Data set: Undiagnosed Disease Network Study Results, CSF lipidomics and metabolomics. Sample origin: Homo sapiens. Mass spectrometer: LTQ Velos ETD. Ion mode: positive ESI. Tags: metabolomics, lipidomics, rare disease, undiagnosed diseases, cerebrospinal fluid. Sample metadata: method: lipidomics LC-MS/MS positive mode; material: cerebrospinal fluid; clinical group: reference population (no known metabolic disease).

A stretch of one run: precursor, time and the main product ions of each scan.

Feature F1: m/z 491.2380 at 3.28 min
    (275.2709 47)
    (353.3054 402)
    (377.0998 49)
    (379.0885 117)
    (389.2929 55)
    (390.2202 108)
    (393.0935 218)
    (403.2214 112)
    (406.2661 105)
    (430.5125 46)
    (431.2906 134)
    (433.1815 154)
    (434.2816 66)
    (435.1399 565)
    (436.2967 53)
    (443.4174 80)
    (445.2427 495)
    (446.2964 51)
    (447.2337 277)
    (448.3841 129)
    (449.1703 999)
    (455.3258 62)
    (456.3271 49)
    (458.2763 43)
    (463.3205 200)
    (472.2629 91)
    (473.2377 419)
    (474.2629 193)

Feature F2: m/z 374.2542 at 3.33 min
    (113.0599 317)
    (146.1179 668)
    (374.2548 999)

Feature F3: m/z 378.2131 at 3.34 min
    (97.0375 356)
    (97.0643 826)
    (99.0434 999)
    (101.0597 689)
    (115.0755 689)
    (148.9134 432)
    (194.1609 346)
    (206.1561 439)
    (253.2699 369)
    (312.1109 365)
    (327.0688 405)
    (345.9391 477)
    (360.2412 482)

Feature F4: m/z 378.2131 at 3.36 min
    (97.1297 71)
    (123.1631 52)
    (139.1035 30)
    (141.1398 76)
    (142.0817 39)
    (155.1150 32)
    (171.2012 32)
    (248.1476 49)
    (265.2650 39)
    (290.2792 40)
    (293.2719 41)
    (301.1596 105)
    (315.3023 77)
    (317.3095 42)
    (318.2093 93)
    (319.2848 36)
    (320.2224 30)
    (322.2817 35)
    (332.3589 92)
    (334.2296 49)
    (336.1127 56)
    (342.2541 55)
    (343.2935 58)
    (346.3778 211)
    (350.3871 42)
    (360.3019 414)
    (361.1841 292)
    (378.2079 999)

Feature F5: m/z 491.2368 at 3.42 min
    (353.2482 263)
    (393.0890 178)
    (406.1821 25)
    (417.1727 20)
    (433.2370 73)
    (435.1508 337)
    (445.3370 100)
    (447.3694 21)
    (449.1147 999)
    (463.1933 47)
    (473.2888 129)
    (474.2581 61)
    (491.2419 966)

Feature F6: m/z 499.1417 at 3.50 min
    (189.0315 254)
    (198.9926 212)
    (245.0942 338)
    (361.2354 63)
    (387.0166 315)
    (443.0793 999)
    (499.1421 83)

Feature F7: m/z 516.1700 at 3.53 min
    (359.2479 25)
    (378.2348 23)
    (383.4376 30)
    (431.0185 24)
    (439.2374 62)
    (453.1322 37)
    (455.3086 25)
    (456.2397 53)
    (457.2000 91)
    (458.4298 32)
    (471.2842 45)
    (472.1547 24)
    (477.9081 37)
    (481.1236 135)
    (484.3459 37)
    (498.5779 230)
    (499.2003 999)
    (510.7538 89)

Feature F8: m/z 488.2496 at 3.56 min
    (123.0980 64)
    (159.0184 24)
    (184.2301 35)
    (185.2239 24)
    (216.0967 842)
    (234.1456 29)
    (274.1022 999)
    (298.1567 78)
    (300.1333 22)
    (356.2121 56)
    (440.0294 45)
    (470.2883 23)
    (471.3065 386)
    (482.1762 183)

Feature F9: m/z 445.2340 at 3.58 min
    (253.1494 27)
    (255.2107 30)
    (271.2015 83)
    (313.1639 26)
    (357.2946 28)
    (385.2484 57)
    (387.3105 49)
    (389.2049 36)
    (399.1831 21)
    (401.2196 35)
    (409.3221 39)
    (413.3708 28)
    (427.3038 283)
    (428.3410 999)
    (429.1817 103)

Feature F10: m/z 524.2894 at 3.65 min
    (121.0654 493)
    (126.8464 255)
    (133.0862 996)
    (203.0813 275)
    (209.9280 320)
    (344.8550 279)
    (427.9117 293)
    (444.2289 775)
    (506.9593 999)

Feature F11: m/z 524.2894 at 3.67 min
    (443.3130 23)
    (444.3623 999)
    (452.8590 61)
    (464.2595 67)
    (465.5256 24)
    (466.3469 30)
    (489.3145 21)
    (492.2429 27)
    (506.1801 86)
    (507.0493 278)
    (515.8022 377)
    (516.4723 92)
    (517.9542 21)

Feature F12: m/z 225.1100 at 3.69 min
    (54.9361 216)
    (79.1021 27)
    (81.1001 386)
    (97.0943 98)
    (99.0527 117)
    (121.0552 25)
    (125.1415 79)
    (135.1095 42)
    (137.0424 60)
    (139.1678 24)
    (143.1031 41)
    (147.1881 23)
    (151.1725 70)
    (153.0433 398)
    (161.1982 62)
    (165.1481 301)
    (167.1249 72)
    (169.1929 104)
    (179.0929 253)
    (181.2208 38)
    (183.1578 104)
    (189.2225 98)
    (193.1281 47)
    (197.1534 101)
    (207.0982 999)
    (208.2188 34)

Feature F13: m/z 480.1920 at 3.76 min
    (423.2059 23)
    (424.1087 127)
    (463.1322 999)
    (463.8278 37)
    (471.7787 36)
    (480.1896 99)

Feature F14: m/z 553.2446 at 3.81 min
    (365.1674 25)
    (493.2245 49)
    (495.1699 999)
    (495.8862 22)
    (505.6876 21)
    (535.2971 55)
    (553.2393 214)

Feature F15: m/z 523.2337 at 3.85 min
    (263.2161 46)
    (279.2269 71)
    (307.0821 67)
    (309.2519 46)
    (335.2566 51)
    (349.3761 47)
    (351.1639 102)
    (353.2284 56)
    (367.0861 46)
    (389.6693 54)
    (393.2757 103)
    (403.3304 49)
    (409.1801 45)
    (423.3614 73)
    (433.3234 54)
    (435.2560 97)
    (449.2372 92)
    (462.4151 69)
    (463.2191 931)
    (465.1054 999)
    (467.2870 101)
    (479.2765 87)
    (487.0658 82)
    (491.2401 99)
    (504.4123 127)
    (505.2991 493)
    (506.2383 459)
    (514.9725 102)

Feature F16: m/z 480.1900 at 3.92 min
    (400.2593 61)
    (407.1065 25)
    (423.1722 20)
    (424.0968 216)
    (462.4743 49)
    (463.1289 999)
    (471.7356 38)

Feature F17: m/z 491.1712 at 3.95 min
    (393.0703 177)
    (435.0976 279)
    (449.1048 999)
    (449.7989 26)
    (473.3841 31)
    (474.2320 27)

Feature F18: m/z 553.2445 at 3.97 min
    (129.9554 87)
    (144.9903 85)
    (195.0409 157)
    (199.0690 86)
    (218.7966 81)
    (244.1516 84)
    (339.0421 93)
    (349.7747 108)
    (439.1314 485)
    (486.4798 81)
    (495.1917 999)

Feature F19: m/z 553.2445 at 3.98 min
    (493.2720 26)
    (495.2206 999)
    (535.3365 40)
    (544.8056 41)

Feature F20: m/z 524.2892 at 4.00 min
    (444.3221 999)
    (452.8842 73)
    (464.2104 50)
    (465.1588 49)
    (466.1873 31)
    (479.1263 21)
    (506.3585 61)
    (507.1902 149)
    (515.8551 704)

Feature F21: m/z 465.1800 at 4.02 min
    (331.1657 37)
    (377.1493 23)
    (387.2177 625)
    (407.1784 69)
    (408.2241 308)
    (409.1561 922)
    (433.1771 999)

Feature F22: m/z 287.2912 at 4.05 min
    (128.0605 35)
    (147.0985 274)
    (148.0651 6)
    (269.1241 20)
    (287.2905 999)

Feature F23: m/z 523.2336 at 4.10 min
    (129.0910 255)
    (138.1416 251)
    (247.1033 304)
    (261.1214 270)
    (277.0186 267)
    (296.3591 254)
    (433.1614 361)
    (450.1015 459)
    (463.1642 999)
    (465.1760 846)

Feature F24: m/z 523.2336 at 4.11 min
    (211.1141 56)
    (273.2649 40)
    (323.0421 35)
    (335.3298 37)
    (353.2356 35)
    (365.0752 35)
    (377.2263 62)
    (391.2770 57)
    (393.1405 56)
    (403.2346 42)
    (409.3208 30)
    (435.2812 44)
    (445.2996 55)
    (447.3097 38)
    (451.2338 47)
    (462.3543 39)
    (463.1177 736)
    (464.1551 93)
    (465.1542 999)
    (467.1189 91)
    (479.1082 63)
    (480.5221 35)
    (493.2075 37)
    (505.1919 366)
    (506.1544 280)
    (515.2047 32)
    (517.0312 31)
    (518.1785 31)

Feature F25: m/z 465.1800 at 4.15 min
    (331.1769 39)
    (377.0933 31)
    (387.1851 658)
    (407.1780 76)
    (408.1913 311)
    (409.1266 862)
    (433.1656 999)
    (433.8595 33)

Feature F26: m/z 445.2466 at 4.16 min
    (197.0668 45)
    (199.1943 48)
    (255.0970 56)
    (269.2128 42)
    (313.1903 66)
    (315.1854 39)
    (326.9519 54)
    (340.9460 52)
    (357.1942 72)
    (363.3130 38)
    (364.3558 44)
    (369.0457 39)
    (371.0829 73)
    (385.1069 230)
    (386.7229 86)
    (387.3683 97)
    (389.1268 89)
    (399.2817 71)
    (400.2385 43)
    (401.1252 64)
    (402.3485 44)
    (409.2504 87)
    (410.1659 47)
    (413.2005 80)
    (415.1712 53)
    (427.3343 547)
    (428.3912 999)
    (429.1562 623)

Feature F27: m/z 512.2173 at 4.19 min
    (108.0769 59)
    (112.0157 268)
    (121.0645 72)
    (126.1259 53)
    (133.0868 81)
    (146.0168 49)
    (172.8922 53)
    (182.0587 123)
    (189.0317 126)
    (190.8698 53)
    (195.0412 104)
    (212.0687 999)
    (231.1311 58)
    (241.0640 102)
    (245.0943 320)
    (339.0751 97)
    (401.2098 667)
    (417.4361 66)
    (439.1290 85)
    (486.0188 58)

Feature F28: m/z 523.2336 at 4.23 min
    (151.1696 31)
    (237.1325 67)
    (251.2005 35)
    (265.1646 65)
    (325.2262 38)
    (349.2724 39)
    (351.2206 49)
    (361.1787 38)
    (363.3568 47)
    (365.3412 38)
    (409.2163 42)
    (437.1934 52)
    (445.3065 44)
    (462.2628 47)
    (463.2234 788)
    (464.2199 82)
    (465.2075 999)
    (467.2839 109)
    (479.2910 61)
    (485.1926 33)
    (486.9482 158)
    (487.8999 34)
    (493.1894 59)
    (504.4374 40)
    (505.2873 251)
    (506.2566 36)
    (515.0127 61)
    (517.0754 88)

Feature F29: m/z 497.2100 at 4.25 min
    (97.0048 188)
    (127.0158 70)
    (165.0315 70)
    (167.0470 74)
    (179.0471 69)
    (181.0264 179)
    (182.0298 64)
    (189.0316 213)
    (195.0422 537)
    (196.0455 219)
    (197.0578 493)
    (241.0632 129)
    (245.0943 999)
    (284.1133 79)
    (301.1569 364)
    (313.1207 135)
    (314.1239 273)
    (315.1262 83)
    (369.1833 117)
    (370.1867 559)
    (371.1891 221)
    (391.1088 59)
    (401.2096 517)
    (419.2201 155)
    (439.1285 183)
    (440.1322 815)
    (441.1344 440)
    (447.1703 112)

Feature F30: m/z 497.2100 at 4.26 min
    (197.0450 127)
    (301.1296 26)
    (370.2349 37)
    (371.2446 30)
    (401.2075 438)
    (419.2141 999)
    (439.2000 86)
    (440.1563 372)
    (441.1390 320)
    (447.1429 231)
    (465.1662 579)
    (479.2100 256)
